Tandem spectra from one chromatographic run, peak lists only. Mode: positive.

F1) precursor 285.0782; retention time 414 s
104.0415 3
111.9987 3
115.9839 2
116.9288 1
117.0571 7
118.0544 4
119.0736 3
125.0122 3
147.0647 4
150.0056 2
171.9990 1
257.0796 5
258.7431 2
285.0782 100

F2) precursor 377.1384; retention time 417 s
94.0741 28
109.0548 40
111.0012 23
121.0530 24
123.0617 19
134.0497 16
149.0961 23
153.1195 25
163.0870 27
246.0850 23
253.0404 21
253.1331 21
266.1051 20
271.0452 51
272.0349 25
273.0493 55
275.0724 24
287.0492 45
288.0391 23
289.0559 100
289.7718 17
291.0539 41
292.8894 25
297.1259 21
298.9401 26
299.0201 21
300.0677 26
301.0538 15
301.6871 14
302.0791 16
303.0415 28
315.0781 48
329.8568 25
335.0797 17
342.0768 16
347.0572 48

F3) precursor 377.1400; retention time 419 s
96.9645 33
105.8987 9
109.0437 83
121.0587 50
123.1007 41
149.0735 32
174.0371 42
225.8905 14
253.0433 13
253.2791 7
259.0361 32
261.0361 17
272.0159 40
273.0554 84
274.0718 44
285.0773 39
287.0418 27
289.0435 100
291.0609 67
302.0181 30
313.1462 8
315.0828 9
315.7471 20
317.0559 39
319.7577 5
334.9743 40
344.0898 34
346.1987 23
347.0624 33
347.8801 24
360.8585 32
366.7204 7

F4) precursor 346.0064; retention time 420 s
109.9522 4
111.0852 23
112.1036 58
113.1012 8
127.9696 14
132.0428 15
138.0976 27
150.0692 10
198.0573 14
258.0177 23
269.0083 19
274.0334 13
286.1078 11
292.2060 19
302.0184 100
302.3104 9
303.0198 15
323.0835 8
324.0616 9
326.0739 39
327.0654 46
331.8801 7
342.0657 7
344.0831 84

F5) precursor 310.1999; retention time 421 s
105.0747 89
107.0810 100
112.0108 20
121.0994 73
121.8598 91
135.0336 44
272.8682 53
273.0392 67
292.1670 71
294.0695 60
308.6678 20

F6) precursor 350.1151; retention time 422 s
115.9564 64
123.0250 47
145.9249 11
147.0908 9
274.0373 100
276.0505 53
282.2080 50
286.0661 49
306.0804 22
331.9168 38

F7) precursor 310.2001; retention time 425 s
103.0395 22
123.1165 22
231.9576 5
269.9659 17
270.2015 4
277.0103 23
284.9724 16
308.6741 8
310.1960 100

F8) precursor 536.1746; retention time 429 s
106.0694 6
109.0426 14
114.0422 8
115.0451 8
123.0206 45
128.0471 13
134.0543 6
143.0803 25
274.0523 11
276.0401 8
295.0280 7
297.0502 48
297.1793 7
298.0574 23
299.0550 17
305.1117 7
315.0660 25
317.0612 11
326.0714 7
333.0927 23
334.0923 5
350.1154 100
351.1120 21
352.1146 7
358.0778 8
359.0577 86
360.0504 13
361.0582 21
376.0883 12
394.1027 30
395.1065 8
396.1018 7
422.8984 5
517.0797 10
519.0480 6
534.1003 12

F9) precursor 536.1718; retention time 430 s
109.0397 7
113.0314 3
114.0306 4
115.0493 16
123.0192 23
124.0265 6
128.0479 7
132.0425 7
143.0840 13
258.0273 4
259.0876 5
274.0403 8
274.1190 6
297.0576 41
298.0597 12
299.0531 10
300.0490 7
304.1023 4
313.0475 9
315.0642 8
326.0652 8
327.0811 6
333.0927 13
341.0461 7
342.8860 3
350.1155 100
351.1203 13
357.1727 3
358.0697 4
359.0570 59
360.0562 27
361.0591 12
394.1054 24
395.1026 5
518.0840 11
534.0980 7

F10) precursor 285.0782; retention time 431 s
91.0489 6
118.0678 8
125.0138 17
126.0386 6
131.9882 6
147.0624 4
148.1812 1
181.0785 8
203.9740 2
243.1183 6
256.9958 8
257.1052 5
267.0963 5
269.0563 4
285.0767 100

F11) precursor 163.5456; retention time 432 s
90.0383 8
96.0367 100
98.0093 28
99.0124 65
102.0498 69
105.0675 61
114.0301 33
119.0497 17
130.0307 26
139.0004 40
154.0995 37

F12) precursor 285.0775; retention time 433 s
102.0016 4
116.0078 3
116.9862 2
117.0646 3
118.0694 5
119.0780 2
125.0087 3
126.0141 5
139.0172 3
141.0634 5
152.0236 4
165.0601 3
190.9815 4
243.7683 1
249.0940 6
257.0754 10
257.9124 1
285.0776 100

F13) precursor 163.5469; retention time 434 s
88.0231 39
96.0326 24
98.0113 37
99.0175 47
100.0133 100
101.0225 46
102.0378 67
107.0559 32
107.9301 22
111.0244 43
114.0613 25
121.0419 28
141.0378 14
160.9937 6

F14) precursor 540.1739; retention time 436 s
106.0640 84
114.0327 11
116.0399 13
132.0370 11
247.0811 10
260.0754 12
264.0662 18
269.9152 12
275.1234 14
292.0993 23
299.0296 12
305.0887 18
323.9330 14
326.0334 12
331.2274 15
333.0886 100
334.1115 22
345.1932 32
348.0748 12
352.1109 15
361.0604 21
362.0656 12
365.1092 48
366.0969 14
376.0949 11
382.1476 81
383.1208 16
384.1506 12
386.9970 12
408.1195 26
418.8517 15
434.0075 10
459.2396 11
464.1492 19
537.1026 14
538.1055 41

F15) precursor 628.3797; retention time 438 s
89.0537 32
95.0453 34
110.0683 39
264.9803 29
269.1287 34
270.1289 23
276.1600 34
279.9000 25
280.0929 44
285.0741 32
298.1033 27
313.0562 34
314.9576 40
320.1830 30
327.2038 100
344.2157 40
389.2642 33
393.1663 27
393.8964 25
417.9900 24
419.2404 28
438.0549 26
438.5089 24
446.9840 33
452.8714 25
454.2609 29
458.2802 28
467.9196 31
472.0266 35
502.8083 29
526.1748 25
526.8286 29
532.0612 27
536.6217 30
584.0678 29
585.7449 26

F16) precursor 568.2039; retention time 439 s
99.0939 39
100.0697 16
106.0638 100
115.0791 29
118.0741 19
223.1201 12
276.1450 36
290.0727 23
308.8475 16
311.8831 15
319.1931 13
331.1160 14
333.0960 50
335.0908 12
336.1328 20
337.0393 12
338.1530 20
345.9436 13
347.1592 19
349.9248 16
358.8159 16
365.1069 43
382.1393 59
384.1504 12
392.9037 13
408.1302 40
410.8346 15
416.8652 15
421.1360 13
441.9278 12
448.1845 13
474.2120 20
494.1154 12
496.2135 45
498.7155 12
564.1360 14

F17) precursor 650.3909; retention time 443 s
99.0396 18
109.0611 19
133.0985 30
272.1693 18
290.1028 17
291.1201 28
301.2050 15
321.9240 14
326.0868 100
327.0846 19
328.0828 23
360.2479 21
363.7968 14
371.2263 14
375.2779 15
377.1270 14
378.1463 15
389.0985 19
390.0923 15
393.2055 16
394.2234 15
404.8731 17
459.2699 29
469.8556 26
522.8364 18
548.3481 16
564.1391 23
566.9072 15
570.8607 23
590.0064 15
593.8552 17
605.9449 16
611.8683 18
615.0688 16
634.1478 20
641.8795 19

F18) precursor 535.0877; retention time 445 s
101.0635 4
102.0506 3
123.0229 19
143.0837 4
150.9644 3
247.0473 4
254.0333 4
260.9141 3
274.0437 5
297.0505 39
298.0703 5
299.0567 8
307.1151 4
313.0537 19
314.0552 5
315.0560 9
317.0655 5
330.1160 4
335.8885 4
341.0516 4
342.0336 3
350.1040 17
359.0601 90
360.0669 17
361.0537 8
363.2218 3
375.8570 4
377.1050 4
378.9348 4
380.8949 4
392.8457 4
399.8434 4
434.9110 4
478.9304 4
503.9392 4
535.0875 100

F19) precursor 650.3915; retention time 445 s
116.9740 12
132.0725 17
133.0816 12
283.1773 17
283.2631 12
292.8757 17
295.8857 11
326.0832 100
327.0800 12
328.0860 21
331.1638 16
344.2549 12
346.0055 36
360.1871 21
389.2520 16
391.0954 12
394.0785 13
394.1930 13
419.2363 30
421.2147 13
422.1187 13
427.9672 16
475.9499 20
484.9193 13
525.9604 19
533.6872 12
535.1987 16
536.1422 13
557.9224 13
558.0173 12
595.3472 13
598.0914 12
605.7939 17
609.2142 12
610.9658 17
648.3657 12

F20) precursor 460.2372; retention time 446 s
99.0945 26
100.0174 31
103.0370 100
122.9435 25
158.9651 21
174.0010 37
262.0486 31
275.8804 31
278.9922 16
305.9701 19
312.0174 8
315.9347 27
319.0271 10
337.1569 27
340.9371 24
342.0165 5
345.9985 64
347.2068 7
348.0014 28
348.9392 19
349.2208 12
351.8925 18
359.9018 25
361.8423 16
368.1872 15
387.9993 18
391.9365 5
397.2007 14
401.4003 7
423.3111 22
427.2330 27

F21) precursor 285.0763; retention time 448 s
58.9057 1
89.0400 4
91.0487 3
102.0478 3
104.0392 2
104.9091 1
105.0323 3
117.0538 4
117.9918 2
123.9571 1
125.0107 4
191.1162 2
243.9230 1
256.9523 1
257.9946 1
285.0763 100

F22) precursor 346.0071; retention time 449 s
47.9129 8
97.0734 33
114.9436 6
123.0143 25
126.0383 26
172.0193 21
258.0249 11
275.0560 25
283.0325 21
291.0368 6
300.8559 21
302.0156 100
302.1350 12
303.0251 37
317.0865 21
326.9174 10
327.0759 31
329.1908 23
336.4064 29
340.8368 14
342.3396 8
344.0829 80

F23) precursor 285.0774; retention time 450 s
91.0469 3
91.9587 2
103.0493 4
104.0412 4
105.0222 1
118.0608 7
119.0638 3
138.0074 6
154.0347 4
180.0933 3
193.0871 1
194.8209 2
208.1337 3
257.0626 3
259.0682 4
262.2475 2
285.0747 100

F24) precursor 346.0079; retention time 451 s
99.0791 14
112.0129 11
112.0906 62
114.8489 8
129.0752 30
138.9942 38
258.0258 71
261.9729 26
262.9609 35
265.9817 38
287.1297 18
287.6970 8
288.0367 29
297.0529 31
298.1000 35
298.8756 28
300.6717 16
302.0287 100
304.1493 29
310.0839 18
327.2220 22
332.1943 25
344.2008 18

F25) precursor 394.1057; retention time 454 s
77.1094 6
107.0588 28
189.0610 9
203.1117 7
295.0111 17
312.3623 3
323.6866 5
330.3311 3
333.0015 12
334.8187 11
334.9395 19
348.0752 12
392.2371 15
394.1021 100

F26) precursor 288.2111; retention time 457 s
85.0174 9
110.9561 9
134.9710 6
190.7924 4
271.2011 8
285.0902 12
285.8902 6
286.0757 16
288.2134 100

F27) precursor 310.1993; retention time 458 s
57.0502 10
91.9494 69
93.0657 100
102.8773 43
105.0704 76
106.0808 86
111.0492 84
133.0500 53
153.0339 61
266.9731 88
274.1626 92

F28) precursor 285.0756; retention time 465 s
90.0389 5
95.0423 3
100.9918 3
117.0586 6
118.0574 9
125.0123 3
126.0208 5
127.0250 4
131.0003 4
145.9949 1
172.0799 4
180.0875 8
192.0764 3
255.0601 5
257.0715 7
258.0757 2
258.9500 1
281.2873 2
285.0796 100

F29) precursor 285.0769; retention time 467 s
91.0508 3
100.9848 4
104.0653 5
105.0317 4
114.0317 4
116.0453 3
117.0712 4
118.0639 4
119.0428 2
125.0066 6
127.0423 3
144.0684 1
150.0069 5
226.0265 2
240.0509 2
257.0773 7
267.0708 2
268.9248 1
269.0786 3
271.0479 2
285.0783 100

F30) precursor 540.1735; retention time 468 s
91.0482 14
106.0612 65
112.1435 12
114.0331 12
259.0602 10
268.9615 10
296.1013 10
298.9977 11
302.0528 10
309.7675 9
316.0293 9
329.9479 11
333.0829 100
334.0890 43
349.1595 12
361.0490 24
362.0612 9
363.8651 9
365.1776 10
366.1204 15
382.1367 61
382.2489 11
383.1483 9
392.0150 9
402.8989 11
413.8909 9
426.1677 12
426.9235 12
430.9642 11
445.9517 10
446.1366 9
468.1740 13
472.5194 14
477.3300 14
483.1840 12
540.1721 16

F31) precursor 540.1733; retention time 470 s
100.0079 10
102.1260 9
106.0658 63
110.0419 9
114.0313 12
118.0360 10
130.0777 9
132.0474 8
240.1243 9
258.8980 11
259.0403 9
265.8811 8
292.0907 17
327.9783 9
329.2103 9
333.0888 100
334.0871 14
335.8826 9
336.0736 10
348.0027 8
361.0509 10
365.1324 15
365.8726 11
369.2209 8
382.1401 71
384.1472 9
400.1382 8
406.0616 9
408.1168 12
418.8884 11
422.8303 9
451.7210 9
462.1185 11
473.8958 9
483.7641 9
538.0891 8

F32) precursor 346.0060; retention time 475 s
97.0283 14
97.9746 4
107.0515 14
112.0974 47
115.9763 31
128.9801 26
243.1185 6
273.9911 12
284.2501 16
299.0496 16
302.0142 100
303.0149 56
326.1401 5
327.1846 33

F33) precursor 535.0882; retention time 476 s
117.0808 3
123.0214 12
138.0943 4
143.0747 3
261.0823 4
263.9375 3
274.0443 3
276.9799 3
289.0468 3
291.9243 4
297.0464 7
299.0518 6
306.9823 3
315.0558 5
317.0581 3
324.0163 3
343.1093 4
346.0074 3
346.6751 3
347.0106 4
348.9869 3
359.0569 100
360.0534 16
361.0533 28
362.0854 4
377.8576 3
391.8966 3
402.8887 4
417.8880 4
421.9269 5
424.9487 3
437.8713 3
440.8405 3
483.0299 3
488.1375 3
525.2708 3

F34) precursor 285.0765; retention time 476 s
89.0346 2
98.9882 3
101.0482 1
103.0349 2
107.0434 3
117.0536 7
125.0138 3
125.0975 1
193.0869 3
255.0702 2
255.7723 2
257.0717 2
259.1285 2
260.9085 3
271.0477 3
283.0265 2
285.0761 100

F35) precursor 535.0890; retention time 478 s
106.0634 5
114.0723 8
115.0439 10
123.0208 32
128.0491 7
274.1196 9
283.0856 8
289.0511 5
289.8414 7
297.0625 28
299.0527 5
305.9870 6
306.7976 7
309.9773 8
313.0407 6
319.9288 6
323.9978 6
340.8297 7
341.0383 6
344.9045 7
345.0527 7
346.0267 7
352.8510 5
355.0600 5
358.1275 7
359.0589 100
360.0611 34
361.0525 31
367.9080 6
382.2229 7
408.7574 7
415.8470 6
444.4367 9
469.0253 6
487.0270 7
496.8289 8

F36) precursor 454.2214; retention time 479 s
91.0396 8
104.0458 2
104.9914 7
105.0648 32
117.0683 17
131.0291 7
256.9141 10
278.0315 2
278.1834 58
279.0883 3
279.1905 25
293.2079 2
299.8586 2
311.8551 8
313.8135 6
316.8402 9
322.8815 2
326.0942 8
328.8687 2
342.0325 7
354.7332 5
363.9449 2
364.1572 8
377.9027 7
406.7585 9
439.1203 8
451.7155 2
454.2215 100

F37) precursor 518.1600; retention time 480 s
114.0305 66
115.0493 34
143.0779 100
146.9791 4
154.1538 12
293.9651 25
297.0568 16
303.1314 18
303.2897 6
304.1241 12
313.8906 18
316.8876 9
324.0692 15
325.0971 12
339.0187 18
342.0972 11
345.8101 16
359.1314 13
360.9524 12
362.7721 10
377.1060 11
383.8633 5
387.8249 15
389.8495 5
396.8838 15
401.2800 13
404.0743 12
406.9017 19
434.9503 19
440.2407 17
455.6647 5
463.7771 23
474.2184 9
495.8260 14
496.7664 9
503.0804 5

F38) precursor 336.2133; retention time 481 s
91.0472 27
105.0668 100
277.1355 49
278.1407 46
279.1335 35
292.1967 53
295.9639 44
296.1257 47
303.2328 36
304.9471 44
319.8828 21

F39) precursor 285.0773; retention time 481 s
91.0484 5
98.9928 4
111.1091 4
118.0617 10
127.0304 3
128.0199 4
138.0018 2
140.0255 5
164.8695 1
193.0065 2
193.0801 2
257.0724 3
258.2134 1
259.0865 4
285.0778 100

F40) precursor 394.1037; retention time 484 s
101.0670 2
107.0608 3
109.9180 11
114.0314 31
125.0313 3
160.0350 6
256.0855 11
294.9034 5
301.0229 12
303.0018 13
304.0247 9
304.2074 11
304.9113 11
321.2003 3
335.9247 9
348.1242 12
350.0115 11
368.3623 8
377.1299 9
394.1036 100

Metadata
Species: Homo sapiens
Acquired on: micrOTOF-Q II
Study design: Hospitalized patients with moderate or severe COVID-19 were enrolled in a randomized trial of chloroquine plus placebo versus chloroquine plus colchicine. Blood samples were profiled by LC-MS metabolomics to describe the clinical profile and systemic inflammation.
Sample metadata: method: reverse phase C18, ESI positive, micrOTOF-Q II; clinical group: COVID-19 (SARS-CoV-2), hospitalized; material: blood; extract: acetonitrile-methanol (1:1)
Title: Randomized clinical trial for the treatment of moderate to severe cases of the disease caused by the new coronavirus-2019 with chloroquine and placebo versus chloroquine and colchicine
Tags: SARS-CoV-2, Covid-19, chloroquine, colchicine, CoronaMassKB
